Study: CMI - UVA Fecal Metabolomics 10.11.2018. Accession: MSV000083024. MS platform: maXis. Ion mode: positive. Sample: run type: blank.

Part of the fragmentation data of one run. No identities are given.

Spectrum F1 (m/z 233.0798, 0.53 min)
233.081 100
162.974 11
125.986 9
178.999 8
105.040 7
84.956 7
144.966 6
131.976 6
136.990 6
128.948 5
85.938 5
90.909 5
100.935 5
147.963 5

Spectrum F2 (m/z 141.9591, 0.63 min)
113.965 100
84.959 56
130.969 39
131.976 39
97.967 37
102.970 22
115.984 22
136.954 19
100.932 16
100.957 15
89.940 12
114.969 12
123.123 12
125.962 12

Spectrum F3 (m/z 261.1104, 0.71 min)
261.113 100
159.967 21
174.968 15
135.947 15
192.997 12
177.978 11
118.922 11
176.985 11
228.121 11
113.968 11
127.078 10
134.957 10
225.125 10
84.959 9

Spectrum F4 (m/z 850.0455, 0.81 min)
808.002 100
167.940 30
808.990 25
850.054 18
228.911 18
245.940 18
543.970 15
246.921 14
515.962 11
321.934 11
185.959 10
247.931 10
225.937 9
726.887 9

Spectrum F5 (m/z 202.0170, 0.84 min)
136.953 100
159.972 87
97.971 45
84.961 42
161.011 34
179.002 34
90.947 33
118.942 31
177.980 31
173.013 24
163.032 23
141.959 22
179.989 22
116.975 22

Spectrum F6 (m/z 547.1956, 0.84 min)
337.108 100
233.081 29
339.116 17
337.994 10
361.350 9
234.086 7
338.102 7
160.994 6
178.999 6
135.006 6
178.875 6
404.098 6
286.925 6
442.943 6

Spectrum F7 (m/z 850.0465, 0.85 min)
808.002 100
227.928 24
319.935 14
245.934 14
675.978 14
543.966 14
258.965 11
250.919 10
809.013 10
635.978 9
314.923 9
185.950 8
212.919 8
633.153 8

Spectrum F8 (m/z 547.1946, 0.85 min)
337.109 100
250.906 14
113.962 13
429.894 13
277.047 11
350.996 11
233.077 10
300.948 10
292.985 10
359.005 10
262.883 9
472.988 9
338.121 9
413.920 8

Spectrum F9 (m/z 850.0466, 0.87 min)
807.997 100
808.996 16
675.980 15
655.972 15
543.961 12
850.047 12
247.937 10
299.932 8
245.940 7
207.957 6
681.923 6
165.939 6
488.564 5
450.758 5

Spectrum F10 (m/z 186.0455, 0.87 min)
84.959 100
126.055 12
163.028 12
118.973 10
133.973 8
143.960 8
146.041 7
125.103 7
116.968 7
110.037 6
113.957 6
117.978 6
127.976 6
131.974 6

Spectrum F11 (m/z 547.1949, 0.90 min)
337.104 100
338.115 28
233.081 10
446.844 7
441.951 6
251.027 6
357.089 6
452.269 6
200.831 5
225.071 5
196.977 5
183.016 5
425.718 5
299.955 4

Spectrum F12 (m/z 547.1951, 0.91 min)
337.105 100
338.109 19
233.077 11
339.112 11
105.035 7
158.925 7
356.951 6
192.881 6
423.801 5
427.107 5
150.066 5
288.990 5
350.878 5
293.973 5

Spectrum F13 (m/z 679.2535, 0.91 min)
365.141 100
337.111 62
366.134 22
176.993 17
338.103 17
245.982 16
248.955 13
438.958 12
469.841 12
299.966 11
307.103 9
360.874 8
596.000 8
365.101 8

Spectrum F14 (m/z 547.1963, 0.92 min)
337.106 100
233.081 16
338.116 15
339.108 12
424.761 10
112.920 9
398.994 9
451.504 9
414.091 8
431.927 8
503.217 7
357.665 7
154.977 7
199.979 6

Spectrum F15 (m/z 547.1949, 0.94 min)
337.107 100
338.112 28
233.080 11
337.370 7
128.961 6
162.852 6
277.949 6
338.341 5
309.874 5
407.025 5
170.209 5
339.112 5
386.937 5
213.950 4

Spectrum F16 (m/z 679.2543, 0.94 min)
365.138 100
337.107 56
338.112 25
511.525 18
468.889 15
366.151 15
573.917 15
161.993 14
242.898 14
399.117 13
535.132 12
584.049 12
483.884 11
374.978 11

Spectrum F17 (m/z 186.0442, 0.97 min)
84.960 100
116.972 19
139.075 15
99.970 15
100.939 15
102.976 14
116.066 12
157.981 12
113.968 12
149.932 11
115.964 11
102.955 11
131.973 11
181.014 10

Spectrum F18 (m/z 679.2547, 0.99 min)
365.136 100
337.103 36
366.144 19
191.002 18
543.963 14
153.021 13
345.015 11
511.846 11
166.050 10
300.922 10
458.481 10
212.938 9
495.857 9
460.010 8

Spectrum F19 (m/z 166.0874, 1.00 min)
120.080 100
84.960 88
102.972 24
121.084 21
145.015 17
118.068 17
101.933 16
106.895 14
121.102 12
138.030 11
131.059 11
163.026 9
119.865 7

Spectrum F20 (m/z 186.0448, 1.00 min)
84.960 100
125.986 28
143.997 25
117.979 18
128.985 14
118.944 12
146.996 9
97.971 9
112.118 9
93.021 8
115.954 8
145.959 8
109.067 8
181.042 8

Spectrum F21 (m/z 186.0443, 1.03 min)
84.959 100
125.987 20
131.974 17
159.973 14
163.035 14
167.107 13
97.064 11
102.970 11
179.959 9
114.958 9
100.993 8
146.022 8
111.039 8
157.991 8

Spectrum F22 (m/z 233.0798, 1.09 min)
233.081 100
84.960 31
125.986 18
144.000 11
128.988 10
144.985 10
162.970 10
157.011 8
105.034 8
165.008 8
142.003 8
100.992 7
113.967 7
86.975 7

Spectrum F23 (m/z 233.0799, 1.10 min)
233.081 100
163.029 13
143.995 10
84.960 9
162.971 8
214.991 5
125.983 4
136.957 4
193.003 4
144.960 4
224.947 4
183.024 3
102.972 3
164.035 3

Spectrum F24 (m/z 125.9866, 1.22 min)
84.959 100
120.983 15
84.042 9
97.022 7
88.929 6
90.903 6
98.994 6
88.013 6
109.026 6
81.071 5
116.928 5

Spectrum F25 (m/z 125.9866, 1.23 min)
84.960 100
87.026 5
116.932 5
98.052 4
97.007 4
80.991 4
90.904 4
84.045 4
106.947 4
88.928 3
82.065 2
110.977 2
123.949 2

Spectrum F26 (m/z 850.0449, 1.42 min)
807.999 100
675.982 17
563.969 16
809.017 15
328.969 12
228.910 12
245.936 11
543.974 10
289.937 8
715.504 8
164.960 7
283.028 7
383.893 7
169.049 7

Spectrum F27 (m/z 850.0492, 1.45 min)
808.003 100
809.018 27
212.915 12
675.986 10
299.922 7
233.908 7
227.930 6
783.311 6
319.928 5
125.990 5
693.854 5
194.990 5
552.839 5
400.913 5

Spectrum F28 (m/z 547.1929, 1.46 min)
337.106 100
338.102 20
233.081 16
337.047 11
523.113 10
228.914 10
182.999 10
232.118 9
400.073 8
217.897 8
482.119 7
215.017 7
233.993 7
441.994 7

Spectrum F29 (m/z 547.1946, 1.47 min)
337.105 100
338.109 29
233.080 11
165.005 6
337.007 6
486.861 5
408.055 5
304.043 5
208.923 4
368.977 4
412.948 4
521.321 4
208.984 4
249.171 4

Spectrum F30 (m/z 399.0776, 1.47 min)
337.102 100
399.073 46
160.993 34
105.032 30
379.282 21
300.684 20
287.178 19
389.098 19
243.070 18
371.215 17
177.132 14
149.045 14
325.022 13
327.028 13
